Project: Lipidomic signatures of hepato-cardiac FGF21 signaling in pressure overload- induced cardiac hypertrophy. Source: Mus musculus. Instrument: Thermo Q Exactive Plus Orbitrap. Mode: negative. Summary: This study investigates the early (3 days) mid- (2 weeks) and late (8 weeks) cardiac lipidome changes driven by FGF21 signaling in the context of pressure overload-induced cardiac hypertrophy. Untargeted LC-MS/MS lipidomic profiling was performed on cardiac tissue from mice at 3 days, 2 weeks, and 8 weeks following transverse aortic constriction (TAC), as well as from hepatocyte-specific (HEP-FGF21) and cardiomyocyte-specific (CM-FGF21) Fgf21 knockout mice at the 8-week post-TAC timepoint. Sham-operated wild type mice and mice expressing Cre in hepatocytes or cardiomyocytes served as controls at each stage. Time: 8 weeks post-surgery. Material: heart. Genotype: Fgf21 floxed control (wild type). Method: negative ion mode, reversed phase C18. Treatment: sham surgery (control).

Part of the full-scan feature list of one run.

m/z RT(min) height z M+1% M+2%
469.055 0.75 1.4e5 - - -
295.155 0.75 1.3e5 - - -
545.026 0.75 7.3e4 - - -
411.094 0.75 6.3e4 - - -
245.824 0.78 4.0e5 - - -
248.826 0.78 3.5e5 - - -
216.853 0.78 3.3e5 - - -
332.856 0.78 2.1e5 - - -
209.948 0.78 1.4e5 - - -
333.857 0.80 4.0e5 - - -
155.886 0.80 2.9e5 - - -
309.175 0.80 1.2e5 - - -
341.888 0.80 9.2e4 - - -
195.854 0.80 7.5e4 - - -
207.878 0.81 1.4e5 - - -
225.185 0.81 1.2e5 - - -
194.081 0.81 1.1e5 - - -
279.164 0.81 8.0e4 - - -
201.879 0.81 7.9e4 - - -
161.893 0.82 3.9e5 - - -
334.856 0.82 3.7e5 - - -
394.297 0.82 1.4e5 - - -
176.858 0.82 1.4e5 - - -
555.273 0.83 9.6e4 - - -
269.213 0.84 1.5e5 - - -
353.201 0.84 8.1e4 - - -
314.869 0.84 7.1e4 - - -
251.202 0.85 2.4e5 - - -
586.316 0.85 2.2e5 1 36 -
171.884 0.85 1.3e5 - - -
341.888 0.85 8.5e4 - - -
216.853 0.86 3.0e5 - - -
447.162 0.86 2.0e5 - - -
190.858 0.86 1.1e5 - - -
239.165 0.86 8.0e4 - - -
204.878 0.86 7.9e4 - - -
582.284 0.86 6.3e4 - - -
295.228 0.87 3.2e5 - - -
330.858 0.87 2.8e5 - - -
484.328 0.87 1.8e5 1 24 -
301.218 0.87 1.3e5 - - -
197.851 0.87 8.1e4 - - -
562.316 0.88 1.9e5 1 33 -
483.312 0.90 2.2e5 - - -
293.180 0.90 1.7e5 - - -
534.344 0.90 8.7e4 - - -
277.218 0.90 7.3e4 - - -
552.310 0.92 3.7e5 1 42 -
761.260 0.92 1.4e5 - - -
576.243 0.92 9.0e4 - - -
212.997 0.92 6.4e4 - - -
233.154 0.93 2.1e5 - - -
611.192 0.93 1.6e5 - - -
227.201 0.93 1.5e5 - - -
512.299 0.93 1.3e5 - - -
271.228 0.95 2.9e5 - - -
640.326 0.95 1.6e5 - - -
839.619 0.95 7.4e4 - - -
859.588 0.97 2.4e5 1 73 23
327.234 0.97 1.5e5 - - -
460.329 0.97 8.2e4 - - -
273.017 0.97 7.5e4 - - -
528.310 0.97 6.9e4 - - -
231.931 0.99 3.0e5 - - -
610.194 0.99 2.9e5 - - -
253.217 0.99 2.3e5 - - -
174.955 0.99 2.0e5 - - -
556.326 0.99 1.2e5 - - -
713.260 0.99 1.0e5 - - -
612.189 0.99 9.8e4 - - -
632.319 0.99 9.2e4 - - -
362.238 0.99 9.1e4 - - -
504.299 0.99 8.8e4 - - -
337.030 0.99 6.2e4 - - -
172.097 1.00 3.0e5 - - -
303.233 1.00 1.8e5 - - -
712.262 1.00 9.0e4 - - -
349.817 1.00 6.9e4 - - -
492.334 1.00 6.1e4 - - -
158.081 1.01 3.0e5 - - -
486.344 1.01 1.1e5 - - -
376.836 1.01 6.1e4 - - -
504.310 1.03 3.9e5 1 20 -
526.294 1.03 3.3e5 1 34 -
422.328 1.03 2.8e5 - - -
297.244 1.03 2.6e5 1 19 -
678.309 1.03 1.4e5 1 44 -
188.092 1.03 6.9e4 - - -
488.305 1.04 2.9e5 1 34 -
514.320 1.04 2.9e5 1 22 -
468.333 1.04 2.2e5 - - -
1083.664 1.04 8.0e4 - - -
528.274 1.04 7.9e4 - - -
554.302 1.04 7.3e4 - - -
526.315 1.05 3.0e5 - - -
485.328 1.07 2.8e5 1 26 -
258.901 1.08 3.9e5 - - -
464.270 1.08 3.1e5 - - -
536.300 1.08 2.6e5 1 30 -
250.145 1.08 7.8e4 - - -
217.878 1.10 1.9e5 - - -
178.858 1.10 1.3e5 - - -
245.895 1.11 2.6e5 - - -
198.903 1.11 2.1e5 - - -
227.907 1.11 1.2e5 - - -
552.331 1.11 8.7e4 - - -
337.856 1.11 6.7e4 - - -
249.149 1.13 1.2e5 - - -
502.295 1.13 7.7e4 - - -
680.378 1.13 6.7e4 - - -
218.877 1.14 1.3e5 - - -
485.283 1.14 9.5e4 - - -
929.565 1.15 4.0e5 - - -
465.274 1.15 3.7e5 - - -
540.322 1.15 3.0e5 - - -
959.612 1.15 2.3e5 1 50 -
567.201 1.15 2.0e5 - - -
564.204 1.15 2.0e5 1 36 -
613.207 1.15 1.2e5 - - -
532.266 1.15 1.0e5 - - -
612.209 1.15 9.3e4 - - -
156.897 1.16 6.1e4 - - -
720.410 1.18 6.3e4 - - -
255.233 1.20 3.8e5 1 29 -
1061.680 1.20 1.9e5 - - -
460.284 1.20 1.6e5 - - -
688.262 1.22 3.6e5 - - -
158.081 1.22 3.2e5 - - -
689.260 1.22 2.9e5 1 32 -
557.321 1.22 2.2e5 1 38 -
530.302 1.22 2.2e5 1 26 36
624.352 1.22 1.8e5 - - -
608.319 1.22 1.7e5 - - -
444.333 1.22 1.6e5 - - -
839.620 1.22 1.4e5 1 74 -
763.605 1.22 1.1e5 - - -
355.020 1.22 9.1e4 - - -
497.025 1.22 8.6e4 - - -
226.994 1.22 8.1e4 - - -
188.092 1.22 7.9e4 - - -
305.023 1.22 7.8e4 - - -
465.018 1.22 7.3e4 - - -
387.027 1.22 7.3e4 - - -
204.989 1.22 6.6e4 - - -
267.006 1.22 6.5e4 - - -
415.022 1.22 6.3e4 - - -
792.184 1.22 6.1e4 - - -
158.892 1.24 3.5e5 - - -
172.097 1.24 2.8e5 - - -
643.254 1.24 1.3e5 - - -
762.601 1.24 1.2e5 - - -
202.993 1.24 8.7e4 - - -
212.997 1.24 8.1e4 - - -
295.001 1.24 7.0e4 - - -
527.015 1.24 6.1e4 - - -
947.612 1.26 8.5e4 - - -
471.348 1.27 1.5e5 1 39 -
536.300 1.27 8.8e4 - - -
299.259 1.27 7.5e4 - - -
506.325 1.28 1.6e5 1 37 -
470.349 1.28 1.5e5 - - -
469.333 1.29 2.2e5 1 37 -
680.325 1.29 8.1e4 - - -
210.848 1.31 7.4e4 - - -
390.269 1.34 2.5e5 1 21 -
584.358 1.34 1.8e5 1 43 -
176.858 1.34 7.1e4 - - -
219.875 1.35 8.5e4 - - -
197.851 1.35 8.0e4 - - -
217.853 1.35 7.7e4 - - -
330.858 1.36 3.1e5 - - -
335.857 1.36 2.4e5 - - -
592.363 1.36 2.2e5 - - -
177.859 1.36 1.3e5 - - -
161.912 1.36 1.2e5 - - -
212.849 1.36 1.1e5 - - -
304.866 1.36 1.1e5 - - -
450.360 1.36 8.9e4 - - -
281.006 1.36 7.1e4 - - -
334.856 1.38 3.5e5 - - -
333.857 1.38 3.3e5 - - -
243.906 1.38 3.1e5 - - -
201.879 1.38 8.2e4 - - -
202.856 1.42 1.5e5 - - -
248.826 1.49 3.6e5 - - -
198.864 1.49 3.3e5 - - -
198.903 1.49 3.2e5 - - -
217.878 1.49 2.6e5 - - -
180.859 1.49 2.2e5 - - -
178.858 1.49 1.7e5 - - -
174.860 1.49 1.5e5 - - -
241.825 1.49 1.1e5 - - -
302.865 1.49 8.1e4 - - -
209.880 1.49 6.5e4 - - -
236.841 1.49 6.2e4 - - -
466.294 1.50 1.4e5 - - -
552.368 1.50 6.2e4 - - -
207.878 1.52 1.2e5 - - -
176.858 1.52 6.0e4 - - -
178.858 1.55 1.3e5 - - -
